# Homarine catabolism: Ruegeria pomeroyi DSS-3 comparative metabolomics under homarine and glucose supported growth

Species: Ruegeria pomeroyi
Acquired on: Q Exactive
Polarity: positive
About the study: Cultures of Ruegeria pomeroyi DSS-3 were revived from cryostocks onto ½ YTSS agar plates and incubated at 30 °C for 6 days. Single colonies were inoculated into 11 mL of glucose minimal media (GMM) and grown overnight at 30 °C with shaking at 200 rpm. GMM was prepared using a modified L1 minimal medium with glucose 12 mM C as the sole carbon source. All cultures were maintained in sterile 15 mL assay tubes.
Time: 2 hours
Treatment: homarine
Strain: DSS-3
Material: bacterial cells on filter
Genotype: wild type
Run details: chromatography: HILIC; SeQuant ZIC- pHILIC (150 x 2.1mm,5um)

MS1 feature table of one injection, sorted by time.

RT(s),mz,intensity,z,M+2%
554,210.1125,4.7e4,-,-
554,100.0873,2.5e4,-,-
554,154.0862,2.1e4,-,-
554,193.1336,1.8e4,-,-
555,878.0665,4.0e4,-,-
555,95.0497,3.1e4,-,-
555,230.0470,1.7e4,-,-
556,310.5501,5.4e4,-,-
556,724.0129,3.0e4,-,-
557,578.5600,4.7e4,-,-
557,136.0216,3.0e4,-,-
557,735.9931,2.6e4,-,-
557,343.0058,3.6e4,-,-
557,580.5585,3.0e4,-,-
557,73.0348,1.9e4,-,-
558,88.1126,2.2e5,-,-
558,473.5541,6.7e4,-,-
558,232.0439,4.2e4,-,-
558,733.9956,3.1e4,-,-
559,117.0743,9.2e4,-,-
560,121.1022,1.7e5,-,-
560,160.1216,8.7e4,-,-
560,786.1636,5.3e4,-,-
561,421.5491,6.2e4,-,-
561,711.5684,3.6e4,-,-
561,548.0664,2.8e4,-,-
562,712.5673,6.0e4,-,-
562,145.0972,5.2e4,-,-
562,471.5572,4.3e4,-,-
563,447.0521,1.5e5,-,-
563,159.1148,1.0e5,-,-
563,870.0790,6.3e4,-,-
563,313.5457,5.9e4,-,-
563,156.9841,4.9e4,-,-
564,873.0751,2.2e5,-,-
564,495.0630,1.7e5,-,-
564,364.5518,1.1e5,-,-
564,133.0608,9.2e4,-,-
564,71.0377,5.2e4,-,-
565,505.0481,9.8e4,-,-
565,76.1034,8.3e4,-,-
566,442.0597,2.1e5,-,-
566,182.0812,1.7e5,-,-
566,553.5581,1.4e5,-,-
566,366.5492,1.1e5,-,-
566,554.5566,9.6e4,-,-
566,472.5554,8.9e4,-,-
566,713.5668,7.8e4,-,-
566,714.0296,6.4e4,-,-
566,105.0451,5.3e4,-,-
567,450.0478,2.0e5,-,-
567,720.0555,1.2e5,-,-
567,417.5550,1.1e5,-,-
567,270.1481,1.0e5,-,-
567,287.0440,2.0e5,-,-
567,874.0734,1.8e5,-,-
567,871.0774,1.6e5,-,-
568,88.1126,2.1e5,-,-
568,339.0484,2.1e5,-,-
568,723.0519,1.7e5,-,-
568,205.1183,1.1e5,-,-
568,549.0645,9.3e4,-,-
568,88.0641,5.6e4,-,-
569,145.0625,2.1e5,-,-
569,445.0552,2.0e5,-,-
569,557.0528,1.4e5,-,-
569,392.0515,1.1e5,-,-
569,578.5606,6.2e4,-,-
570,604.0646,1.3e5,-,-
570,389.0563,1.2e5,-,-
570,226.7781,9.9e4,-,-
571,662.0609,2.1e5,-,-
571,419.5517,2.0e5,-,-
571,372.1799,1.9e5,-,-
571,199.0479,1.8e5,-,-
571,161.0539,1.6e5,-,-
571,164.0998,9.9e4,-,-
571,312.5469,9.2e4,-,-
571,105.0744,6.8e4,-,-
572,181.0377,2.0e5,-,-
572,123.1000,1.8e5,-,-
572,876.0699,1.7e5,-,-
572,102.0554,1.4e5,-,-
572,249.1962,1.2e5,-,-
572,138.0914,1.1e5,-,-
572,664.0578,9.5e4,-,-
572,91.0296,8.8e4,-,-
573,872.0757,1.8e5,-,-
573,656.0693,1.6e5,-,-
573,166.0863,1.5e5,-,-
573,421.5486,1.3e5,-,-
573,344.0412,1.3e5,-,-
573,160.5623,1.2e5,-,-
573,552.5596,1.1e5,-,-
573,161.6244,1.0e5,-,-
573,169.0723,9.9e4,-,-
573,71.0377,6.6e4,-,-
573,225.2074,6.6e4,-,-
574,660.0638,2.2e5,-,-
574,418.5535,2.1e5,-,-
574,395.0475,1.9e5,-,-
574,283.0499,1.7e5,-,-
574,718.0220,1.7e5,-,-
574,420.5506,1.5e5,-,-
574,716.0250,1.4e5,-,-
574,343.1587,1.0e5,-,-
574,234.0771,9.5e4,-,-
574,172.0799,8.6e4,-,-
575,606.0617,2.2e5,-,-
575,609.0575,1.9e5,-,-
575,603.0662,1.5e5,-,-
575,126.0551,1.5e5,-,-
575,311.5483,1.2e5,-,-
575,365.5501,1.0e5,-,-
575,500.0550,1.0e5,-,-
576,608.0587,2.0e5,-,-
576,875.0721,1.5e5,-,-
576,394.0485,1.1e5,-,-
576,337.0515,1.0e5,-,-
576,364.5515,1.0e5,-,-
576,505.0483,9.2e4,-,-
577,658.0665,2.2e5,-,-
577,720.0192,1.6e5,-,-
577,161.1998,9.5e4,-,-
577,611.0543,8.3e4,-,-
577,554.5567,8.1e4,-,-
577,472.5556,7.2e4,-,-
577,877.0683,6.8e4,-,-
577,580.5585,6.7e4,-,-
577,85.0290,5.9e4,-,-
578,367.5474,8.6e4,-,-
578,449.0485,7.3e4,-,-
578,555.5549,5.9e4,-,-
579,312.5469,1.1e5,-,-
579,102.0917,6.8e4,-,-
579,722.0162,6.8e4,-,-
579,392.0522,6.2e4,-,-
579,107.0607,4.2e4,-,-
580,341.0454,6.5e4,-,-
580,148.0969,1.0e5,-,-
580,558.0514,6.8e4,-,-
580,416.5563,4.9e4,-,-
582,112.0621,5.0e4,-,-
582,213.0936,3.8e4,-,-
582,222.1125,3.6e4,-,-
582,452.0453,3.5e4,-,-
582,273.1234,3.3e4,-,-
583,733.9955,2.8e4,-,-
583,169.0355,2.2e5,-,-
583,712.5671,3.9e4,-,-
583,67.0424,2.6e4,-,-
583,525.5593,2.1e4,-,-
584,181.9990,2.4e4,-,-
585,397.0446,3.0e4,-,-
586,610.0551,2.4e4,-,-
586,179.1259,2.1e4,-,-
587,150.0915,2.2e4,-,-
587,217.0886,1.8e4,-,-
589,97.0844,5.3e4,-,-
589,142.1226,2.5e4,-,-
589,206.1025,2.4e4,-,-
589,199.1805,1.9e4,-,-
589,228.2322,1.8e4,-,-
589,149.0598,1.8e4,-,-
590,187.1443,3.6e4,-,-
590,209.9874,2.4e4,-,-
590,133.0762,1.7e4,-,-
591,313.9832,5.7e4,-,-
591,304.1504,4.0e4,-,-
592,198.0106,7.5e4,-,-
592,93.0219,5.9e4,-,-
592,98.9846,5.6e4,-,-
592,66.0346,2.7e4,-,-
592,140.0108,2.3e4,-,-
593,247.0578,2.1e5,-,-
593,170.1176,4.8e4,-,-
593,60.0674,3.4e4,-,-
593,294.2063,3.2e4,-,-
593,115.1233,3.1e4,-,-
593,158.0812,2.9e4,-,-
593,367.0715,2.6e4,-,-
593,85.0290,2.2e4,-,-
593,234.1854,2.1e4,-,-
593,400.2439,2.1e4,-,-
593,133.0636,2.0e4,-,-
594,286.1033,1.6e5,-,-
594,244.1180,6.1e4,-,-
594,226.1074,5.8e4,-,-
594,82.0532,4.0e4,-,-
594,256.2635,3.9e4,-,-
594,492.3236,3.7e4,-,-
594,193.1336,3.0e4,-,-
594,174.1126,2.4e4,-,-
594,164.1364,2.1e4,-,-
594,355.3685,2.1e4,-,-
594,154.0862,2.0e4,-,-
595,385.1288,1.0e5,-,-
595,339.3452,7.4e4,-,-
595,269.0397,5.7e4,-,-
595,240.1425,4.9e4,-,-
595,250.9878,4.1e4,-,-
595,95.0497,3.5e4,-,-
595,279.1187,2.9e4,-,-
595,171.0843,2.9e4,-,-
595,204.0868,2.7e4,-,-
595,332.1453,2.7e4,-,-
595,106.0526,2.5e4,-,-
595,336.3260,2.5e4,-,-
595,120.0907,2.4e4,-,-
595,109.1016,2.4e4,-,-
595,171.1381,2.3e4,-,-
595,96.0813,2.2e4,-,-
595,291.0216,2.1e4,-,-
595,193.1588,1.9e4,-,-
595,65.0268,1.7e4,-,-
596,206.0401,1.4e5,-,-
596,184.0580,1.3e5,-,-
596,163.0733,1.1e5,-,-
596,117.1138,7.8e4,-,-
596,153.0903,7.4e4,-,-
596,263.9986,5.6e4,-,-
596,155.0871,2.5e4,-,-
596,156.1383,2.3e4,-,-
596,157.1700,1.7e4,-,-
597,220.1285,6.6e4,-,-
597,229.1992,4.2e4,-,-
597,222.0138,4.1e4,-,-
597,285.9804,3.5e4,-,-
597,150.0268,3.2e4,-,-
597,228.0220,2.6e4,-,-
597,215.0879,1.8e4,-,-
598,240.0533,1.4e5,-,-
598,185.0921,9.0e4,-,-
598,292.0356,7.4e4,-,-
598,82.9455,6.2e4,-,-
598,96.9223,4.4e4,-,-
598,294.0324,3.5e4,-,-
598,343.2955,3.4e4,-,-
599,80.9485,2.2e5,-,-
599,349.9943,3.8e4,-,-
599,138.9064,2.4e4,-,-
599,284.1968,1.8e4,-,-
600,144.0783,6.1e4,-,-
600,168.0768,4.7e4,-,-
600,182.0813,4.2e4,-,-
600,140.9591,3.8e4,-,-
600,173.0921,3.6e4,-,-
600,469.9380,2.8e4,-,-
600,128.1071,2.1e4,-,-
600,537.1660,1.7e4,-,-
600,122.0814,5.7e4,-,-
600,279.1591,3.2e4,-,-
600,367.0939,2.5e4,-,-
600,179.1260,2.4e4,-,-
600,392.2875,2.3e4,-,-
600,339.2642,2.1e4,-,-
600,346.0545,1.8e4,-,-
600,301.0893,1.7e4,-,-
601,250.0511,1.0e5,-,-
601,172.0969,3.1e4,-,-
601,185.1281,2.3e4,-,-
601,126.1367,1.8e4,-,-
601,98.9193,1.6e4,-,-
603,416.8614,1.6e4,-,-
604,474.8938,4.3e4,-,-
604,191.1107,3.5e4,-,-
604,391.9605,3.1e4,-,-
604,188.0319,2.1e4,-,-
605,263.1238,1.4e5,-,-
605,238.1073,8.7e4,1,-
605,266.1000,2.8e4,-,-
605,260.0741,2.4e4,-,-
605,382.8769,1.8e4,-,-
605,147.0804,1.6e4,-,-
606,182.0481,3.4e4,-,-
606,401.8869,1.8e4,-,-
606,189.1233,1.7e4,-,-
606,243.2067,1.7e4,-,-
607,146.1176,5.1e4,-,-
607,270.1184,1.8e4,-,-
607,193.1336,1.7e4,-,-
608,160.1333,1.8e5,1,-
608,128.0569,2.4e4,-,-
609,192.0868,4.2e4,-,-
609,275.0737,4.1e4,-,-
610,134.0812,8.9e4,-,-
610,329.2798,2.1e4,-,-
611,203.0152,2.7e4,-,-
612,99.0558,2.2e5,-,-
612,125.0823,2.1e5,-,-
612,123.1147,2.1e5,-,-
612,114.0665,2.0e5,-,-
612,100.0510,1.9e5,-,-
612,131.0816,1.9e5,-,-
612,128.0820,1.8e5,-,-
612,136.0869,1.8e5,-,-
612,127.0867,1.7e5,-,-
612,153.0903,1.7e5,-,-
612,146.0923,1.6e5,-,-
612,100.0874,1.5e5,-,-
612,145.0972,1.4e5,-,-
612,84.0562,1.4e5,-,-
612,117.1138,1.3e5,-,-
612,129.1024,1.3e5,-,-
612,129.0660,1.3e5,-,-
612,89.0351,1.3e5,-,-
612,125.0711,1.2e5,-,-
612,141.0738,1.2e5,-,-
612,76.0764,1.2e5,-,-
612,138.0662,1.1e5,-,-
612,151.0975,1.1e5,-,-
612,99.0921,1.0e5,-,-
612,91.0508,1.0e5,-,-
612,183.0741,9.4e4,-,-
612,109.0764,8.9e4,-,-
612,155.0540,8.0e4,-,-
612,108.0560,7.2e4,-,-
612,150.1026,7.0e4,-,-
612,132.0769,6.6e4,-,-
612,176.1394,6.6e4,-,-
612,127.0503,6.4e4,-,-
612,153.0771,6.3e4,-,-
612,157.0972,6.1e4,-,-
612,198.0106,5.9e4,-,-
612,127.0735,5.6e4,-,-
612,119.0824,5.5e4,-,-
612,124.1003,5.4e4,-,-
612,147.0758,5.3e4,-,-
612,100.0398,5.2e4,-,-
612,206.1030,4.5e4,-,-
612,127.0616,4.4e4,-,-
612,174.0873,4.4e4,-,-
612,159.0764,4.4e4,-,-
612,142.0802,4.3e4,-,-
612,176.0918,3.7e4,-,-
612,105.0678,3.6e4,-,-
612,205.0560,3.1e4,-,-
612,157.0733,2.5e4,-,-
612,96.0813,2.4e4,-,-
612,154.1339,2.1e4,-,-
612,151.0866,2.0e4,-,-
612,166.0864,1.8e4,-,-
612,138.0550,1.8e4,-,-
615,60.0674,2.3e4,-,-
615,245.0955,2.2e4,-,-
615,385.0987,2.0e4,-,-
616,177.0361,1.7e4,-,-
616,168.0031,1.6e4,-,-
617,174.0110,2.0e5,-,-
617,261.1210,1.0e5,-,-
617,171.0734,4.7e4,-,-
617,236.0725,4.6e4,-,-
617,277.1395,3.4e4,-,-
617,159.1574,3.3e4,-,-
617,193.0556,1.8e4,-,-
617,317.1917,1.7e4,-,-
618,132.0429,3.8e4,-,-
618,189.9849,3.0e4,-,-
618,209.0429,2.8e4,-,-
619,152.0290,1.8e5,-,-
619,129.0409,3.0e4,-,-
619,215.0374,2.6e4,-,-
619,305.0843,1.8e4,-,-
619,199.1694,1.6e4,-,-
619,86.0970,1.6e4,-,-
620,60.0582,1.3e5,-,-
620,127.0728,4.8e4,-,-
620,103.1315,4.0e4,-,-
620,198.0430,2.6e4,-,-
622,102.0554,9.8e4,-,-
622,164.0294,5.6e4,-,-
622,193.0948,2.9e4,-,-
622,259.1475,2.1e4,-,-
622,142.0863,1.7e4,-,-
622,256.2271,1.6e4,-,-
622,74.0607,1.6e5,-,-
623,154.0975,2.2e5,-,-
623,128.0820,2.1e5,-,-
623,158.1540,2.1e5,-,-
623,127.0868,2.1e5,-,-
623,100.0510,2.0e5,-,-
623,99.0921,2.0e5,-,-
623,136.0870,1.8e5,-,-
623,100.0874,1.8e5,-,-
623,76.0764,1.7e5,-,-
623,125.0824,1.6e5,-,-
623,146.0924,1.5e5,-,-
623,145.0972,1.5e5,-,-
623,125.0711,1.5e5,-,-
623,111.0556,1.4e5,-,-
623,109.0764,1.4e5,-,-
623,91.0508,1.3e5,-,-
623,129.0660,1.3e5,-,-
623,138.0662,1.3e5,-,-
623,89.0351,1.1e5,-,-
623,84.0562,1.1e5,-,-
623,152.0818,9.9e4,-,-
623,119.0822,9.5e4,-,-
623,85.0403,9.0e4,-,-
623,151.0974,9.0e4,-,-
